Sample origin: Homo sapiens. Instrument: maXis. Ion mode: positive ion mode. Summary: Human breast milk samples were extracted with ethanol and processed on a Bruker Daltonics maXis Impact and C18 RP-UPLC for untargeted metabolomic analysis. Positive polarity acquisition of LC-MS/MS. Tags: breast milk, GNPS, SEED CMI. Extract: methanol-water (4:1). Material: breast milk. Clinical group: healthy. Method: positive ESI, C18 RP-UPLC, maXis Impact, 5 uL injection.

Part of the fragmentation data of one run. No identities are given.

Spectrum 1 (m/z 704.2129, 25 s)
145.0493 6
163.0602 14
272.0657 3
281.0715 2
325.1136 6
353.0909 5
362.0969 33
363.0979 2
365.1051 100
366.1086 6

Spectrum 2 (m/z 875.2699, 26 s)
353.0909 4
362.0971 100
363.0990 9
533.1556 13
533.6557 5

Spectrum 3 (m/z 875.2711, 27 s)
353.0912 5
362.0971 100
363.0988 9
364.0956 2
533.1545 11
533.6571 6
534.1574 2

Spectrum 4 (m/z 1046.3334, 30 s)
163.0612 6
325.1131 7
343.1245 7
362.0971 100
363.0998 8
364.0953 4
365.1051 22
366.1345 2
533.1553 43
533.6559 19
534.1622 5

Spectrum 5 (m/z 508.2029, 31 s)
99.0459 3
103.0565 6
120.0807 100
121.0829 8
131.0448 3
138.0600 4
144.0647 3
149.0600 10
163.0615 9
166.0861 68
167.0879 4
279.0356 4
337.0988 3
365.1049 20

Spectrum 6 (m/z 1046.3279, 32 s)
163.0607 6
325.1120 7
343.1249 5
344.1258 2
362.0965 100
363.1003 6
364.0968 2
365.1058 15
366.1028 2
533.1550 34
533.6588 15
534.1564 6
534.6602 2

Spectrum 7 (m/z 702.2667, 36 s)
85.0301 4
145.0488 18
163.0602 43
191.0377 5
263.0607 5
272.0663 8
281.0720 11
325.1122 15
343.1215 4
344.0858 4
353.0909 25
362.0970 100
363.0927 8
365.1057 18

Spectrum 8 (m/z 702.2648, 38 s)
145.0491 12
163.0596 33
263.0673 3
272.0662 9
281.0674 6
321.0491 2
325.1121 18
343.1230 5
344.0833 5
353.0905 15
354.1074 2
362.0964 100
363.0961 7
365.1055 24

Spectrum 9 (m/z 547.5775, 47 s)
124.9878 44
161.0114 46
191.0532 44
220.0357 40
240.0182 43
261.0259 94
262.0225 64
266.9211 38
269.9401 43
279.0428 100
282.9571 52
291.0418 52
295.9513 37
326.9679 37

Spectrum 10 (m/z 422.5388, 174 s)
125.9919 70
131.0017 100
146.9733 41
149.0099 71
153.0076 72
167.0251 64
214.9832 49
230.9629 48
268.0484 40
276.9500 42
282.8915 40
292.9447 40
372.9403 43
395.9543 63

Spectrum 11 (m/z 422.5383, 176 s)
134.9979 52
149.0157 100
162.9667 60
167.0242 70
169.0285 60
171.0287 58
212.9397 70
269.9123 52
271.9044 66
289.9422 53
339.2129 54
340.9618 68
352.9532 53
371.0721 58

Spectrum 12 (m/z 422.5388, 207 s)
86.9751 35
131.0019 100
149.0106 48
167.0213 52
190.9924 35
233.0156 46
267.9939 38
287.9598 45
306.9434 38
317.9872 35
351.9605 61
352.9611 67
365.0658 35
372.3608 38

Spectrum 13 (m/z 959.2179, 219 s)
171.1140 6
183.1471 17
189.1229 6
211.1445 15
212.1471 8
213.1055 5
286.1764 100
287.1780 18
385.2468 6
711.8972 5
747.9590 5
858.4299 5
859.3738 7
918.7549 6

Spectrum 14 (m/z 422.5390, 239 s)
98.9747 36
121.0169 28
131.0016 100
187.0320 29
252.0198 29
257.0598 28
262.8982 33
286.9326 28
294.9096 30
306.9453 35
306.9984 31
312.9882 32
316.0433 26
379.0734 29

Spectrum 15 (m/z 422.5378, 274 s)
130.9991 62
149.0089 100
190.9487 34
204.0331 62
224.0009 45
228.0486 35
234.9661 40
237.8584 37
263.0727 46
282.9662 37
285.8656 34
289.9782 45
294.0421 33
358.9850 50

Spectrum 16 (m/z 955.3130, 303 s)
110.0706 21
136.0746 27
183.1482 56
211.1436 35
212.1402 18
226.1180 100
340.1649 16
436.2521 25
440.2505 16
453.2434 20
630.3440 17
697.3738 19
699.3401 16
716.3632 17

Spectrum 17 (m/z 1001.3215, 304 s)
110.0692 12
183.1495 34
211.1422 21
217.1311 17
226.1171 100
268.1607 17
323.1672 21
410.2432 15
415.2548 13
436.2549 15
453.2456 18
598.3051 17
624.3703 16
697.3711 13

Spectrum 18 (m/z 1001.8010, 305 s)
101.0701 17
183.1501 62
198.1235 20
211.1441 37
217.1313 19
226.1179 100
268.1639 19
327.1661 24
339.2018 17
354.1729 26
436.2537 27
572.3376 20
598.2992 17
624.3636 24

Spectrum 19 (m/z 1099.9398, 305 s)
110.0717 25
129.1020 25
183.1493 64
198.1238 25
211.1439 49
226.1186 100
257.1273 25
280.1669 23
323.1746 24
436.2524 50
470.2439 41
598.3145 23
624.3829 29
694.3895 21

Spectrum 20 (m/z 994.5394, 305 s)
183.1487 71
198.1235 57
211.1422 49
217.1292 19
226.1185 100
226.1520 35
227.1172 19
354.1811 25
436.2543 34
452.2834 20
507.2212 34
511.2836 25
624.3689 18
905.4824 17

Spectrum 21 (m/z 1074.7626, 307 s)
110.0694 18
183.1490 55
211.1441 53
226.1175 100
230.1113 17
323.1754 31
327.1636 20
339.2016 16
354.1790 29
436.2523 37
453.2365 24
511.2839 29
631.3807 16
753.4579 26

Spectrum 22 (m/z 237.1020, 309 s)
98.9786 4
110.9780 3
120.0543 3
148.0754 10
159.0410 4
167.0176 5
177.0058 4
182.0357 3
183.0652 21
201.0800 9
219.0877 36
219.2451 4
220.0947 8
237.0999 100

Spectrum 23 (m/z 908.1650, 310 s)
110.0699 28
136.0758 19
169.0966 15
183.1501 21
198.1224 15
211.1443 33
226.1193 100
227.1193 27
233.1283 13
323.1703 29
339.2047 17
453.2465 15
511.2867 15
862.4752 20

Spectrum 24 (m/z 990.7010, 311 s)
110.0729 22
115.0881 20
183.1490 100
197.1283 22
198.1263 19
211.1432 71
226.1192 100
226.1544 20
323.1718 28
354.1762 34
436.2588 28
511.2851 29
624.3662 30
862.4758 20

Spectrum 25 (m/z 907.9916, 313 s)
84.0431 18
110.0712 17
115.0840 18
136.0793 23
183.1500 61
211.1458 31
224.1131 17
226.1194 100
227.1193 21
324.2127 16
339.2029 16
437.2236 20
565.3051 17
624.3705 24

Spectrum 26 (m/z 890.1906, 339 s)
151.0285 7
205.1201 8
226.1176 6
233.1271 7
269.1701 100
270.1797 10
303.1483 7
433.2561 8
461.2151 7
622.3324 7
644.0051 74
645.0159 15
692.8186 7
713.2669 6

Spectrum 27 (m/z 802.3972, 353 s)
152.0674 4
220.0365 31
221.0385 7
337.2725 100
338.2755 32
344.9462 3
351.1780 3
430.1067 8
453.1651 4
466.1382 3
556.3025 10
557.2991 5
586.3103 5
802.3907 3

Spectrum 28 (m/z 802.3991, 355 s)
95.0867 6
152.0668 11
152.8949 6
220.0353 18
268.0577 8
318.2028 7
337.2717 100
338.2819 28
368.9341 6
438.2045 11
466.1218 6
497.9834 6
556.2969 6
658.4584 6

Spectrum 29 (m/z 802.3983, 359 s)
140.0702 12
170.0779 9
188.0930 11
220.0385 16
337.2715 100
338.2757 34
350.1450 10
538.2919 39
556.3000 96
557.3067 26
558.3015 8
586.3077 17
587.3146 7
604.3230 10

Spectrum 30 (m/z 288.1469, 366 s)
79.0563 3
131.0016 6
146.9957 3
171.0099 4
211.1011 11
212.0987 4
229.1122 17
247.1233 51
248.1209 5
251.1153 3
265.1314 100
266.1349 9
271.1483 4
283.1396 5
